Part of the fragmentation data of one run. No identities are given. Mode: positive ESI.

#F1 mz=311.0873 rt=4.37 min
Ion m/z | Abund
--- | ---
65.0394 | 0.03
68.0497 | 0.02
80.0497 | 0.05
81.0452 | 0.02
82.0293 | 0.01
92.0505 | 0.42
93.0546 | 0.04
96.0465 | 0.02
99.0555 | 0.03
108.0452 | 0.72
109.0480 | 0.06
110.0343 | 0.02
110.0631 | 0.01
124.0159 | 0.02
124.0504 | 0.04
125.0602 | 0.03
126.0687 | 0.02
127.0498 | 0.05
139.0397 | 0.02
140.0435 | 0.03
141.0536 | 0.11
142.0624 | 0.02
154.0622 | 0.18
155.0695 | 0.05
156.0116 | 0.20
156.0778 | 1.00
157.0182 | 0.03
157.0490 | 0.04
157.0806 | 0.06
158.0072 | 0.02
158.0829 | 0.02
173.0588 | 0.15
218.0214 | 0.03
229.0758 | 0.01
230.0826 | 0.05
245.1049 | 0.11

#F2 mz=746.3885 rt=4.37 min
Ion m/z | Abund
--- | ---
124.0772 | 0.02
129.0548 | 0.01
180.1031 | 0.79
181.1054 | 0.11
287.0912 | 0.02
301.1588 | 0.04
302.1677 | 0.02
303.1715 | 1.00
304.1752 | 0.20
305.1071 | 0.02
305.1792 | 0.04
306.1152 | 0.01
317.1163 | 0.15
318.1185 | 0.02
319.1251 | 0.02
426.2396 | 0.02
427.2510 | 0.01
436.1807 | 0.01
440.1808 | 0.01
442.1977 | 0.05
443.1966 | 0.02
444.2140 | 0.08
445.2013 | 0.02
452.1862 | 0.02
453.1905 | 0.02
454.2004 | 0.04
455.2014 | 0.01
607.2792 | 0.02
743.2540 | 0.01
743.3583 | 0.01
744.3582 | 0.02

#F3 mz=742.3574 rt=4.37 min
Ion m/z | Abund
--- | ---
124.0777 | 0.02
126.0935 | 0.03
180.1029 | 0.87
181.1050 | 0.09
301.1547 | 0.10
302.1604 | 0.04
303.1714 | 1.00
304.1737 | 0.18
305.1833 | 0.06
317.1147 | 0.31
318.1160 | 0.06
426.2400 | 0.18
427.2430 | 0.03
428.2513 | 0.01
438.2274 | 0.02
442.1988 | 0.11
443.1997 | 0.02
444.2134 | 0.15
452.1888 | 0.14
453.1847 | 0.06
454.1986 | 0.03
455.2028 | 0.02
480.1678 | 0.02
601.4158 | 0.01

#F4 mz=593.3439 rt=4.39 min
Ion m/z | Abund
--- | ---
126.0916 | 0.01
166.0895 | 0.01
180.1054 | 0.01
271.1444 | 0.02
285.1587 | 0.02
299.1782 | 0.02
300.1778 | 0.01
301.1577 | 0.01
303.1699 | 0.01
325.1520 | 0.02
343.1181 | 0.01
343.1662 | 0.87
344.1730 | 1.00
345.1802 | 0.40
346.1844 | 0.06
347.1862 | 0.02
450.2413 | 0.01
451.2341 | 0.01
466.2351 | 0.06
467.2426 | 0.05
468.1954 | 0.02
468.2500 | 0.56
469.2539 | 0.24
470.2619 | 0.22
471.2677 | 0.05
591.3176 | 0.10

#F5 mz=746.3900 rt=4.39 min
Ion m/z | Abund
--- | ---
124.0771 | 0.01
127.0956 | 0.01
129.0530 | 0.01
180.1026 | 1.00
181.1075 | 0.10
182.1110 | 0.02
287.0987 | 0.01
299.1131 | 0.01
301.1571 | 0.02
302.1638 | 0.03
303.1714 | 0.85
304.1754 | 0.13
305.1100 | 0.02
305.1860 | 0.10
306.1913 | 0.03
317.1150 | 0.20
318.1147 | 0.05
427.2433 | 0.02
442.1991 | 0.18
443.1970 | 0.05
444.2162 | 0.05
445.2165 | 0.02
452.1871 | 0.02
453.1839 | 0.02
454.1922 | 0.01
607.2754 | 0.01
609.2906 | 0.01
622.0288 | 0.02
743.2457 | 0.01
744.3552 | 0.01
746.3910 | 0.03

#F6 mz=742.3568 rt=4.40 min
Ion m/z | Abund
--- | ---
120.0856 | 0.01
124.0768 | 0.04
126.0896 | 0.01
180.1032 | 1.00
181.1064 | 0.09
301.1558 | 0.04
302.1607 | 0.03
303.1032 | 0.01
303.1711 | 0.99
304.1303 | 0.01
304.1756 | 0.21
305.1106 | 0.03
305.1868 | 0.09
306.1877 | 0.02
317.1136 | 0.39
318.1175 | 0.04
319.1260 | 0.02
327.0984 | 0.02
426.2383 | 0.13
427.2437 | 0.03
428.2464 | 0.02
438.1404 | 0.01
438.2392 | 0.01
440.1863 | 0.02
442.1977 | 0.14
443.2062 | 0.05
444.2230 | 0.02
445.2196 | 0.01
450.1611 | 0.01
452.1842 | 0.10
453.1915 | 0.02
455.2002 | 0.01
565.3891 | 0.01
599.2478 | 0.01
617.2393 | 0.01
742.3547 | 0.02

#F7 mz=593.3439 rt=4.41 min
Ion m/z | Abund
--- | ---
180.1025 | 0.01
271.1443 | 0.01
285.1596 | 0.01
299.1741 | 0.01
343.1665 | 0.60
344.1734 | 1.00
345.1769 | 0.22
346.1827 | 0.03
466.2361 | 0.02
467.2391 | 0.01
468.2499 | 0.29
469.2559 | 0.20
470.2600 | 0.07
471.2627 | 0.01
591.3162 | 0.04

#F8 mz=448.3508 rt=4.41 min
Ion m/z | Abund
--- | ---
70.0665 | 0.04
84.0797 | 0.03
110.0646 | 0.02
114.0928 | 0.03
128.0715 | 0.11
130.0869 | 0.03
140.1063 | 0.03
161.1321 | 0.02
178.1717 | 0.03
180.1026 | 0.08
196.1295 | 0.03
252.1202 | 0.03
255.2020 | 0.03
273.2263 | 0.03
296.0562 | 0.03
325.1552 | 0.03
332.2068 | 0.03
383.2903 | 0.05
412.3289 | 0.04
428.2992 | 0.04
429.3215 | 0.02
430.3327 | 1.00
431.3375 | 0.30
432.3459 | 0.08

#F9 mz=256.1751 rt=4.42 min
Ion m/z | Abund
--- | ---
115.0550 | 0.01
128.0643 | 0.01
140.9156 | 0.01
141.0690 | 0.02
152.0630 | 0.42
153.0656 | 0.07
165.0701 | 0.46
166.0773 | 0.24
167.0862 | 1.00
168.0898 | 0.12
169.0711 | 0.01

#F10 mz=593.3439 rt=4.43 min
Ion m/z | Abund
--- | ---
83.0868 | 0.01
126.0924 | 0.03
166.0878 | 0.03
180.1034 | 0.03
271.1440 | 0.02
285.1638 | 0.01
299.1759 | 0.02
303.1724 | 0.01
325.1581 | 0.01
343.1662 | 0.76
344.1731 | 1.00
345.1801 | 0.56
346.1840 | 0.09
466.2342 | 0.03
467.2435 | 0.02
468.2485 | 0.18
469.2552 | 0.19
470.2650 | 0.85
471.2690 | 0.22
472.2741 | 0.03
591.3184 | 0.08

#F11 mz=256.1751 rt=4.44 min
Ion m/z | Abund
--- | ---
84.9612 | 0.02
128.0632 | 0.01
137.0975 | 0.01
141.0771 | 0.02
151.0547 | 0.03
152.0632 | 0.62
153.0656 | 0.07
158.9266 | 0.02
165.0715 | 0.43
166.0778 | 0.28
167.0863 | 1.00
168.0905 | 0.16
179.0605 | 0.04

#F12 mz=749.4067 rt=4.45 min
Ion m/z | Abund
--- | ---
129.0514 | 0.02
180.1027 | 1.00
181.1055 | 0.16
283.1151 | 0.02
303.1729 | 0.21
304.1715 | 0.19
305.1040 | 0.02
305.1855 | 0.14
307.1818 | 0.02
317.1236 | 0.02
318.1147 | 0.03
319.1184 | 0.02
442.1949 | 0.04
443.2001 | 0.02
444.2153 | 0.09
445.2213 | 0.03
550.6314 | 0.02
622.0317 | 0.02
623.3596 | 0.02
746.3110 | 0.02

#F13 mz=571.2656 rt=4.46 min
Ion m/z | Abund
--- | ---
101.0745 | 0.01
124.0804 | 0.01
130.0667 | 0.25
131.0700 | 0.02
138.0909 | 0.02
156.0478 | 0.01
180.1003 | 0.01
187.0279 | 0.01
230.9144 | 0.01
231.0638 | 0.01
279.0590 | 0.01
299.1039 | 0.18
300.1088 | 0.04
305.1155 | 0.04
317.1138 | 1.00
318.1170 | 0.26
319.1203 | 0.02
425.0808 | 0.01
442.2001 | 0.06
554.1927 | 0.01

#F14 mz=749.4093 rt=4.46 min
Ion m/z | Abund
--- | ---
129.0511 | 0.02
149.0602 | 0.01
180.1031 | 1.00
181.1072 | 0.12
182.1063 | 0.03
293.9047 | 0.01
303.1714 | 0.94
304.1739 | 0.16
305.1007 | 0.02
305.1848 | 0.14
306.1939 | 0.03
317.1161 | 0.02
430.2717 | 0.01
442.1957 | 0.01
444.2113 | 0.21
445.2180 | 0.06
521.1423 | 0.01
591.1594 | 0.01
617.9986 | 0.01
622.0195 | 0.01
635.2405 | 0.01
746.3682 | 0.03
747.2426 | 0.01

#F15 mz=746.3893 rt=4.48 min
Ion m/z | Abund
--- | ---
124.0755 | 0.03
180.1032 | 0.80
181.1061 | 0.09
303.1703 | 1.00
304.1749 | 0.22
305.1841 | 0.07
317.1143 | 0.09
426.2379 | 0.01
442.1957 | 0.06
443.1959 | 0.02
444.2131 | 0.09
445.2150 | 0.02

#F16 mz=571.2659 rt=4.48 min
Ion m/z | Abund
--- | ---
118.0846 | 0.01
130.0650 | 0.29
138.0878 | 0.02
168.1057 | 0.02
180.1041 | 0.02
287.1031 | 0.01
299.1063 | 0.13
300.1110 | 0.01
305.1147 | 0.02
317.1136 | 1.00
318.1180 | 0.19
319.1186 | 0.03
323.0172 | 0.01
427.2036 | 0.02
439.1337 | 0.02
442.1967 | 0.08
464.2297 | 0.02
552.1705 | 0.02
557.2033 | 0.01

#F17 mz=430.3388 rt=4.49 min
Ion m/z | Abund
--- | ---
84.9579 | 0.02
101.0620 | 0.02
105.0704 | 0.02
110.0580 | 0.04
116.0728 | 0.03
118.0892 | 0.04
120.0937 | 0.02
128.0710 | 0.27
129.0762 | 0.05
145.1021 | 0.03
147.1156 | 0.03
156.1076 | 0.02
161.1332 | 0.04
162.1362 | 0.02
180.1026 | 0.03
255.2137 | 0.06
273.2173 | 0.06
274.2268 | 0.02
275.0598 | 0.02
389.1909 | 0.02
412.1573 | 0.02
412.3282 | 0.02
430.3325 | 1.00

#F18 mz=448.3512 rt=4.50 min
Ion m/z | Abund
--- | ---
81.0353 | 0.01
100.0774 | 0.05
110.0721 | 0.02
128.0717 | 0.27
129.0751 | 0.02
140.1087 | 0.02
147.1194 | 0.01
156.1028 | 0.02
159.1160 | 0.01
161.1336 | 0.05
255.2116 | 0.03
273.2213 | 0.04
274.2277 | 0.01
412.3220 | 0.02
430.3321 | 1.00
431.3354 | 0.33
432.3381 | 0.05

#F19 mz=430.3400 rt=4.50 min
Ion m/z | Abund
--- | ---
67.0547 | 0.07
81.0331 | 0.08
85.0290 | 0.06
96.0469 | 0.06
100.0764 | 0.12
114.0702 | 0.07
120.0658 | 0.09
121.1047 | 0.07
128.0717 | 1.00
129.0768 | 0.10
140.1083 | 0.17
147.1193 | 0.07
159.1202 | 0.11
161.1334 | 0.23
180.1045 | 0.08
255.2123 | 0.17
261.0148 | 0.06
273.2209 | 0.33
274.2212 | 0.11
283.2423 | 0.11
289.0756 | 0.07
383.2997 | 0.09
384.3022 | 0.08

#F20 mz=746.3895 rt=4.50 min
Ion m/z | Abund
--- | ---
126.0929 | 0.02
138.0934 | 0.02
180.1027 | 1.00
181.1063 | 0.14
182.1102 | 0.02
303.1706 | 0.44
304.1758 | 0.12
305.1864 | 0.15
306.1933 | 0.03
317.1151 | 0.16
318.1154 | 0.06
319.1217 | 0.01
426.2406 | 0.01
428.2493 | 0.01
442.1954 | 0.16
443.1984 | 0.05
444.2112 | 0.06
445.2210 | 0.03
446.2267 | 0.01
453.1772 | 0.01
562.1523 | 0.01
609.2890 | 0.01

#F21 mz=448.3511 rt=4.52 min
Ion m/z | Abund
--- | ---
95.0857 | 0.01
100.0779 | 0.03
110.0714 | 0.04
116.0696 | 0.01
117.0680 | 0.01
128.0717 | 0.20
129.0737 | 0.03
135.1174 | 0.01
138.0911 | 0.02
140.1086 | 0.02
147.1183 | 0.02
156.1033 | 0.04
161.1335 | 0.12
162.1396 | 0.01
163.1101 | 0.01
164.1156 | 0.01
173.1319 | 0.01
180.1040 | 0.01
189.1670 | 0.01
199.1495 | 0.01
225.1602 | 0.01
255.2118 | 0.08
256.2144 | 0.02
273.2215 | 0.12
274.2249 | 0.03
383.3027 | 0.04
384.2984 | 0.01
404.2863 | 0.03
412.3246 | 0.02
430.3323 | 1.00
431.3358 | 0.33
432.3367 | 0.06
448.3468 | 0.03

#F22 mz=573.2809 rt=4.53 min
Ion m/z | Abund
--- | ---
126.0964 | 0.04
130.0665 | 0.68
131.0684 | 0.07
166.0868 | 0.07
193.0499 | 0.03
301.1263 | 0.03
317.1155 | 0.10
318.1107 | 0.04
319.1274 | 0.14
320.1410 | 0.04
366.1735 | 0.04
382.1310 | 0.04
384.1909 | 0.05
398.1981 | 0.05
408.1839 | 0.06
409.1987 | 0.05
426.2076 | 0.21
427.2044 | 0.06
428.2093 | 0.03
442.1996 | 0.05
444.2135 | 1.00
445.2174 | 0.39
446.2231 | 0.06
539.1561 | 0.03

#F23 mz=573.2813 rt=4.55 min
Ion m/z | Abund
--- | ---
86.0975 | 0.01
128.0517 | 0.01
130.0660 | 0.57
131.0690 | 0.05
138.0928 | 0.01
143.1078 | 0.01
180.1000 | 0.03
259.0988 | 0.01
269.0871 | 0.01
273.1230 | 0.03
283.0655 | 0.02
287.1036 | 0.01
299.1040 | 0.19
300.1057 | 0.03
301.1197 | 0.03
305.1137 | 0.04
306.1169 | 0.01
317.1134 | 1.00
318.1175 | 0.16
319.1291 | 0.05
320.1824 | 0.01
322.1331 | 0.01
384.1854 | 0.01
400.1142 | 0.01
408.1912 | 0.02
409.1800 | 0.01
426.2037 | 0.14
427.2072 | 0.02
428.2120 | 0.01
442.1950 | 0.05
443.1971 | 0.01
444.2144 | 0.30
445.2175 | 0.09
446.2253 | 0.01
493.1668 | 0.01

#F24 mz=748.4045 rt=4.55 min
Ion m/z | Abund
--- | ---
81.0355 | 0.02
129.0505 | 0.02
180.1029 | 1.00
181.1079 | 0.09
289.1486 | 0.02
303.1698 | 0.17
305.0983 | 0.03
305.1876 | 0.17
317.1111 | 0.03
376.6852 | 0.02
442.2010 | 0.05
444.2121 | 0.15
445.0886 | 0.02
445.2142 | 0.04
594.3300 | 0.02
622.0191 | 0.02
635.1305 | 0.02
706.9556 | 0.02

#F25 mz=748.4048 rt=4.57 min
Ion m/z | Abund
--- | ---
129.0548 | 0.08
170.0964 | 0.03
180.1029 | 1.00
181.1070 | 0.14
182.1083 | 0.04
235.1090 | 0.03
301.1611 | 0.05
303.1676 | 0.13
305.1855 | 0.18
306.1938 | 0.10
444.2120 | 0.15
445.2166 | 0.06
460.0748 | 0.04
486.7486 | 0.04
519.8840 | 0.03
520.1303 | 0.04
621.7192 | 0.03
622.0234 | 0.04
705.9699 | 0.03

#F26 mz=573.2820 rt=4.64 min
Ion m/z | Abund
--- | ---
116.0710 | 0.04
130.0660 | 1.00
131.0693 | 0.05
153.0466 | 0.03
166.0841 | 0.05
259.1034 | 0.04
273.1284 | 0.03
301.1147 | 0.06
317.1124 | 0.10
318.1244 | 0.03
319.1275 | 0.19
320.1322 | 0.06
384.1935 | 0.04
385.2056 | 0.04
408.1945 | 0.06
409.1895 | 0.04
420.1028 | 0.04
425.1916 | 0.03
426.2026 | 0.40
427.2003 | 0.07
438.7007 | 0.03
444.2121 | 0.88
445.2165 | 0.35
446.1721 | 0.04
467.1065 | 0.03
504.2068 | 0.03
571.2497 | 0.05

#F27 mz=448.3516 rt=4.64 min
Ion m/z | Abund
--- | ---
95.0851 | 0.06
110.0722 | 0.07
128.0721 | 0.16
156.1040 | 0.20
161.1334 | 0.16
180.0999 | 0.08
255.2108 | 0.17
271.2072 | 0.05
273.2230 | 0.19
305.1223 | 0.04
359.2497 | 0.05
385.1248 | 0.05
428.3167 | 0.57
429.3298 | 0.09
430.3345 | 1.00
431.3375 | 0.36
432.3397 | 0.13

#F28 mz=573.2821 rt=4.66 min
Ion m/z | Abund
--- | ---
130.0661 | 1.00
131.0697 | 0.29
166.0854 | 0.06
173.1359 | 0.06
180.1038 | 0.08
225.1264 | 0.05
273.1239 | 0.06
279.0738 | 0.13
299.1020 | 0.07
301.1220 | 0.11
303.1663 | 0.05
317.1105 | 0.11
318.1216 | 0.05
319.1248 | 0.11
320.1420 | 0.06
339.0539 | 0.06
341.0916 | 0.05
384.1918 | 0.13
398.2076 | 0.12
408.1946 | 0.10
409.1931 | 0.06
426.2039 | 0.33
427.2061 | 0.09
444.2154 | 0.91
445.2171 | 0.35
446.2610 | 0.05
557.1284 | 0.05
570.2483 | 0.07
571.2564 | 0.20

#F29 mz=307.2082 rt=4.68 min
Ion m/z | Abund
--- | ---
84.9601 | 0.03
105.0704 | 0.04
109.0893 | 0.05
110.0928 | 0.04
119.0884 | 0.08
121.0885 | 0.06
122.0970 | 1.00
123.1010 | 0.13
136.1164 | 0.17
164.1095 | 0.14
180.0992 | 0.06
182.1199 | 0.39
247.1851 | 0.04
259.1516 | 0.03

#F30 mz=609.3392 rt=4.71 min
Ion m/z | Abund
--- | ---
124.0768 | 0.07
126.0931 | 0.04
180.1039 | 1.00
181.0995 | 0.06
182.0832 | 0.08
287.1376 | 0.06
290.0779 | 0.04
303.1723 | 0.47
304.1732 | 0.10
305.1858 | 0.04
317.1535 | 0.06
322.1132 | 0.04
347.1591 | 0.04
352.2094 | 0.06
361.1509 | 0.05
404.0293 | 0.04
423.0663 | 0.07
484.2418 | 0.11
485.2414 | 0.05
523.7933 | 0.04

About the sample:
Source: Homo sapiens
Mass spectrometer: maXis
Preparation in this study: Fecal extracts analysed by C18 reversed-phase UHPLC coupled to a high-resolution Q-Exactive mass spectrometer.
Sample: material: feces; clinical group: Crohn's disease
Data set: IBD Severity Part 2 Human Samples
